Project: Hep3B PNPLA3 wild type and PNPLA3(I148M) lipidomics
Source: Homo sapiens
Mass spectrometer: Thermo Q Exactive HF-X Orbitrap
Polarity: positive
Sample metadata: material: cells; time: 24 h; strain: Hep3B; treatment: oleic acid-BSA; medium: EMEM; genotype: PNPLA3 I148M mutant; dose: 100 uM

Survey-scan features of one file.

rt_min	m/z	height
9.71	924.2689	6.1e5
9.71	857.5136	5.6e5
9.71	856.5098	5.1e5
9.75	721.5857	1.8e6
9.75	1040.6725	1.4e6
9.75	780.6380	6.1e5
9.75	736.5461	5.6e5
9.77	859.5327	5.1e6
9.77	881.5146	2.3e6
9.77	1244.7825	2.2e6
9.77	1249.7383	1.9e6
9.77	708.5535	5.8e5
9.79	1227.7565	5.9e6
9.80	802.5351	6.1e6
9.80	788.5222	2.1e6
9.80	774.5688	1.6e6
9.80	768.4927	1.5e6
9.80	750.5634	1.5e6
9.80	730.6143	1.4e6
9.80	325.2734	6.2e5
9.80	684.2959	6.0e5
9.80	694.8828	5.8e5
9.80	780.4697	5.3e5
9.81	816.5735	1.8e6
9.81	597.4880	5.3e5
9.83	339.2890	4.2e6
9.83	840.5737	3.6e6
9.83	688.4906	1.2e6
9.83	363.2889	9.7e5
9.83	826.5931	8.2e5
9.83	818.5079	6.0e5
9.83	730.6366	4.7e5
9.84	387.2888	1.4e6
9.84	730.5973	1.1e6
9.86	823.5483	9.6e5
9.86	902.8152	5.0e5
9.88	575.5029	7.2e6
9.88	852.5590	5.1e6
9.88	856.5846	3.5e6
9.88	929.5120	1.3e6
9.88	1792.0692	9.0e5
9.88	1574.1008	6.6e5
9.88	848.5438	6.3e5
9.88	799.5484	6.1e5
9.88	838.5575	5.2e5
9.89	1787.1168	4.6e6
9.89	549.4870	2.1e6
9.89	1770.0885	1.2e6
9.89	1615.0802	1.1e6
9.89	724.7960	9.3e5
9.89	766.5360	9.1e5
9.89	736.3473	8.6e5
9.89	958.6006	7.1e5
9.89	809.6833	5.9e5
9.89	581.3084	5.7e5
9.90	923.4963	1.5e6
9.90	824.5858	1.1e6
9.90	214.4805	8.5e5
9.90	766.5950	7.5e5
9.92	776.5782	1.7e6
9.92	786.5994	6.8e5
9.92	930.5150	5.9e5
9.96	784.5119	4.1e6
9.96	792.5533	3.8e6
9.96	734.4963	3.4e6
9.96	790.5895	5.6e5
9.98	928.5908	1.5e6
9.98	720.4953	1.3e6
9.98	651.5347	1.1e6
9.99	719.5698	2.5e6
10.01	714.5052	2.4e6
10.01	271.1512	5.1e5
10.03	352.2454	5.7e5
10.04	756.4740	5.1e5
10.07	601.5184	4.3e6
10.07	878.5745	4.1e6
10.07	750.5079	2.1e6
10.07	861.5471	1.5e6
10.07	724.6027	1.3e6
10.07	832.5108	1.2e6
10.07	883.5301	5.9e5
10.08	760.5119	6.4e6
10.08	800.5890	5.7e5
10.08	782.4933	5.1e5
10.10	715.5741	7.5e6
10.10	778.5351	6.3e6
10.10	818.5687	3.6e6
10.10	764.5484	1.3e6
10.10	737.5552	7.9e5
10.10	794.5070	6.2e5
10.12	747.5169	7.8e5
10.13	1065.7045	5.5e5
10.15	824.5901	1.5e6
10.15	752.5783	5.8e5
10.15	753.5839	5.1e5
10.16	1041.7036	4.8e6
10.16	520.5082	2.7e6
10.16	835.5876	2.5e6
10.16	1006.6669	2.2e6
10.16	818.5078	1.3e6
10.16	264.2682	5.0e5
10.17	1046.6585	5.7e6
10.17	723.6010	2.9e6
10.17	938.5104	5.2e5
10.19	836.5424	1.5e6
10.19	780.6185	9.8e5
10.21	776.5213	3.6e6
10.21	786.9690	9.0e5
10.21	774.2158	8.8e5
10.22	792.5401	8.8e5
10.22	799.9131	7.9e5
10.22	814.5590	7.8e5
10.22	813.3077	7.5e5
10.24	524.5038	9.9e5
10.24	896.5390	4.9e5
10.25	850.6047	1.3e6
10.25	964.5246	5.9e5
10.26	786.5299	2.7e6
10.26	844.5256	1.7e6
10.26	842.5889	1.5e6
10.26	824.5429	1.4e6
10.26	791.5397	5.7e5
10.28	570.5466	4.0e6
10.28	847.6023	3.8e6
10.28	597.4876	1.9e6
10.28	760.4850	1.2e6
10.28	385.2732	9.6e5
10.28	1544.0684	7.3e5
10.28	341.3049	6.8e5
10.28	722.5684	6.3e5
10.28	885.6067	5.9e5
10.28	852.5573	5.8e5
10.28	389.3046	5.6e5
10.28	282.2788	5.3e5
10.28	748.5139	4.9e5
10.30	840.5752	1.3e6
10.31	846.5275	6.5e5
10.32	729.6609	6.4e6
10.32	707.6055	4.7e6
10.32	866.5897	1.5e6
10.32	744.6974	7.9e5
10.32	731.6850	7.5e5
10.32	750.5346	7.4e5
10.32	367.3205	7.0e5
10.34	1502.0237	5.3e5
10.36	601.5183	3.1e6
10.36	664.5267	2.2e6
10.36	878.5740	2.1e6
10.36	669.6203	1.4e6
10.36	861.5468	6.9e5
10.36	771.5145	6.5e5
10.36	1483.0553	5.5e5
10.36	1546.0768	5.4e5
10.36	702.5650	5.1e5
10.37	623.5026	5.3e6
10.37	313.2733	3.6e6
10.37	766.5595	3.6e6
10.37	730.6631	2.6e6
10.37	749.5325	2.5e6
10.37	708.5537	1.3e6
10.37	696.4953	1.2e6
10.37	1570.0821	1.1e6
10.37	384.3255	8.7e5
10.37	808.4849	6.8e5
10.37	386.3411	6.6e5
10.37	802.4723	6.3e5
10.39	702.6507	7.5e6
10.39	786.5003	3.9e6
10.39	1528.0362	1.9e6
10.39	723.5739	6.5e5
10.39	703.5455	6.4e5
10.39	1520.0661	5.1e5
10.40	1482.0517	5.8e5
10.40	1067.7203	5.5e5
10.40	689.5263	4.8e5
10.41	1050.6928	2.4e6
10.41	790.5629	8.0e5
10.41	700.6360	5.0e5
10.43	832.5842	5.4e6
10.43	885.5480	3.7e6
10.43	492.4770	3.2e6
10.43	510.4878	3.0e6
10.43	532.4696	2.7e6
10.43	691.5741	2.0e6
10.43	822.5272	1.8e6
10.43	1539.0629	1.3e6
10.43	727.6702	1.3e6
10.43	1072.6753	6.4e5
10.43	1650.0684	4.8e5
10.45	726.5060	1.7e6
10.45	907.5302	1.3e6
10.45	647.6446	8.2e5
10.45	731.6658	5.5e5
10.45	554.5253	5.0e5
10.46	862.6249	1.8e6
10.46	589.5184	9.0e5
10.46	743.6759	7.5e5
10.47	884.6064	8.3e5
10.47	526.4822	5.9e5
10.49	887.5627	5.3e6
